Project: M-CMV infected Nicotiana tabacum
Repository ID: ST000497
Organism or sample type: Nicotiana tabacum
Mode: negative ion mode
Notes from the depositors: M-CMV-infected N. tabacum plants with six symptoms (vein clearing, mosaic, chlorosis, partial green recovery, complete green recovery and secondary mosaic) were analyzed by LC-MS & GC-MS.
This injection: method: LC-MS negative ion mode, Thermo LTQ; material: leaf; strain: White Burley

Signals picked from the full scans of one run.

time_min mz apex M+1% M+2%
3.70 446.4 2.3e3 26 -
3.70 250.4 2.0e3 - -
3.70 720.4 1.9e3 50 -
3.70 517.3 1.9e3 - -
3.70 387.3 1.9e3 - -
3.70 399.2 1.3e3 - -
3.70 700.5 9.5e2 - -
3.70 532.5 8.2e2 - -
3.71 221.1 3.9e3 - -
3.71 819.6 2.1e3 - -
3.71 837.3 1.5e3 53 -
3.71 349.3 1.5e3 - -
3.71 564.9 1.4e3 36 -
3.71 420.3 1.2e3 33 -
3.71 777.5 8.6e2 58 -
3.71 736.4 7.9e2 - -
3.71 742.3 7.3e2 - -
3.71 542.8 6.2e3 31 -
3.71 488.4 4.1e3 33 -
3.71 236.9 2.0e3 - -
3.71 541.6 1.6e3 - -
3.71 206.2 8.2e2 - -
3.71 586.2 7.4e2 - -
3.72 449.2 6.2e3 27 -
3.72 565.1 2.6e3 20 -
3.72 652.2 2.1e3 48 -
3.72 634.7 1.1e3 - -
3.72 713.4 7.2e2 - -
3.72 309.1 7.0e2 - -
3.73 884.4 4.4e3 74 20
3.73 435.2 1.2e3 29 -
3.74 509.4 1.8e3 - -
3.74 714.4 1.4e3 - -
3.74 533.4 1.1e3 - -
3.74 511.3 9.3e2 - -
3.74 268.2 9.0e2 - -
3.74 749.5 8.5e2 - -
3.74 679.4 7.7e2 - -
3.74 568.7 7.0e2 - -
3.75 341.3 5.8e3 21 -
3.75 267.0 2.2e3 - -
3.75 300.1 7.5e2 - -
3.75 323.0 7.0e2 - -
3.75 238.3 7.0e2 - -
3.76 339.2 2.4e3 29 -
3.76 465.3 1.3e3 - -
3.76 247.0 9.2e2 - -
3.76 364.4 8.9e2 - -
3.76 536.5 8.2e2 - -
3.76 405.0 7.5e2 - -
3.76 222.3 1.5e3 - -
3.76 417.2 1.2e3 - -
3.76 579.0 1.0e3 50 -
3.76 826.5 9.3e2 - -
3.76 766.9 7.1e2 - -
3.76 625.4 7.0e2 - -
3.77 518.4 3.9e3 - -
3.77 595.3 2.5e3 - -
3.77 337.2 1.3e3 38 -
3.77 538.9 1.2e3 - -
3.77 563.4 8.6e2 - -
3.77 725.1 8.6e2 - -
3.77 540.1 8.3e2 - -
3.77 746.5 8.0e2 - -
3.77 579.4 7.2e2 - -
3.78 938.2 5.0e3 41 -
3.78 321.1 3.4e3 21 -
3.78 419.3 1.5e3 36 -
3.78 291.2 1.2e3 - -
3.78 703.6 8.9e2 - -
3.78 557.1 7.8e2 45 -
3.78 356.9 7.0e2 - -
3.79 461.3 4.3e3 - -
3.79 387.3 3.3e3 24 -
3.79 424.3 2.3e3 - -
3.79 785.3 1.5e3 - -
3.79 425.2 1.2e3 - -
3.79 428.5 1.1e3 - -
3.79 350.8 9.1e2 - -
3.79 477.3 7.8e2 - -
3.79 787.5 7.1e2 - -
3.80 373.0 1.5e3 40 -
3.80 533.3 1.1e3 - -
3.80 389.2 1.1e3 - -
3.81 289.1 4.3e3 26 -
3.81 852.5 3.6e3 55 15
3.81 983.1 2.7e3 - -
3.81 444.3 1.5e3 - -
3.81 415.3 1.5e3 - -
3.81 535.5 1.2e3 - -
3.81 696.2 1.1e3 - -
3.81 775.4 2.3e3 78 -
3.81 453.4 1.8e3 38 -
3.81 698.4 1.2e3 56 -
3.81 327.3 9.9e2 - -
3.81 502.2 9.6e2 - -
3.81 236.2 9.5e2 - -
3.81 720.6 8.5e2 - -
3.81 503.2 7.7e2 - -
3.81 353.0 7.2e2 - -
3.82 819.3 3.7e3 82 -
3.82 206.7 1.7e3 - -
3.82 501.9 1.5e3 - -
3.82 652.1 1.4e3 - -
3.82 313.2 1.1e3 - -
3.82 363.2 8.4e2 - -
3.82 456.5 8.2e2 47 -
3.83 341.3 5.2e3 - -
3.83 325.4 2.8e3 - -
3.83 439.2 2.3e3 - -
3.83 856.8 2.0e3 - -
3.83 441.2 1.8e3 - -
3.83 307.1 1.3e3 - -
3.83 252.9 1.3e3 - -
3.83 685.6 1.0e3 - -
3.83 870.5 9.3e2 - -
3.83 443.2 8.9e2 - -
3.83 377.2 7.8e2 - -
3.83 874.2 7.4e2 - -
3.84 857.5 5.1e3 42 19
3.84 417.2 1.9e3 - -
3.84 878.6 1.5e3 - -
3.84 668.1 7.0e2 - -
3.85 339.2 2.1e3 - -
3.85 745.2 1.4e3 - -
3.85 86.1 9.0e2 - -
3.85 414.6 7.0e2 - -
3.85 236.5 1.1e3 - -
3.85 497.1 9.1e2 - -
3.85 490.4 8.7e2 - -
3.85 818.8 8.2e2 - -
3.85 434.6 8.1e2 - -
3.85 712.3 7.3e2 - -
3.86 739.1 6.0e3 36 18
3.86 357.3 5.4e3 22 11
3.86 391.3 5.4e3 18 -
3.86 527.4 3.9e3 26 -
3.86 793.5 3.5e3 39 25
3.86 453.3 3.3e3 20 -
3.86 636.5 2.8e3 42 -
3.86 474.7 2.5e3 - -
3.86 405.3 1.9e3 - -
3.86 413.7 1.5e3 - -
3.86 429.2 1.1e3 - -
3.86 451.4 1.0e3 - -
3.86 433.3 9.4e2 - -
3.86 407.3 9.0e2 - -
3.86 409.3 7.9e2 - -
3.86 476.2 7.6e2 - -
3.86 631.4 7.4e2 - -
3.87 515.2 2.1e3 - -
3.87 632.5 2.0e3 45 -
3.87 118.1 1.8e3 - -
3.87 432.3 1.2e3 - -
3.87 452.4 1.0e3 - -
3.87 741.5 9.2e2 53 -
3.88 301.3 2.4e3 - -
3.88 343.3 2.3e3 - -
3.88 344.5 9.1e2 - -
3.88 881.4 8.3e2 - -
3.89 315.4 8.5e2 - -
3.89 233.1 7.8e2 - -
3.89 880.3 7.3e2 - -
3.89 655.6 7.3e2 - -
3.90 542.7 3.0e3 - -
3.90 587.0 2.6e3 - -
3.90 542.0 2.2e3 - -
3.90 207.0 1.9e3 - -
3.90 537.4 1.8e3 30 -
3.90 182.1 1.7e3 - -
3.90 190.2 1.4e3 - -
3.90 588.3 1.3e3 - -
3.90 828.5 1.2e3 - -
3.90 804.8 9.1e2 - -
3.90 313.4 8.5e2 - -
3.90 625.4 7.3e2 - -
3.90 472.4 3.5e3 29 -
3.90 144.2 3.0e3 - -
3.90 564.9 2.0e3 52 -
3.90 312.5 1.7e3 - -
3.90 860.2 9.1e2 - -
3.90 628.8 7.7e2 - -
3.90 437.3 7.2e2 - -
3.91 312.2 1.6e3 - -
3.91 258.9 1.1e3 - -
3.91 356.5 8.3e2 - -
3.91 476.6 7.0e2 - -
3.92 659.3 1.5e3 63 -
3.92 272.8 1.4e3 - -
3.92 230.0 8.5e2 - -
3.92 334.9 8.1e2 - -
3.93 236.2 1.1e3 - -
3.93 280.5 1.0e3 - -
3.93 569.1 8.8e2 - -
3.94 733.1 4.2e3 - -
3.94 467.3 1.7e3 - -
3.94 277.2 1.5e3 - -
3.94 607.1 7.6e2 - -
3.94 513.2 7.4e2 - -
3.94 228.2 1.6e3 - -
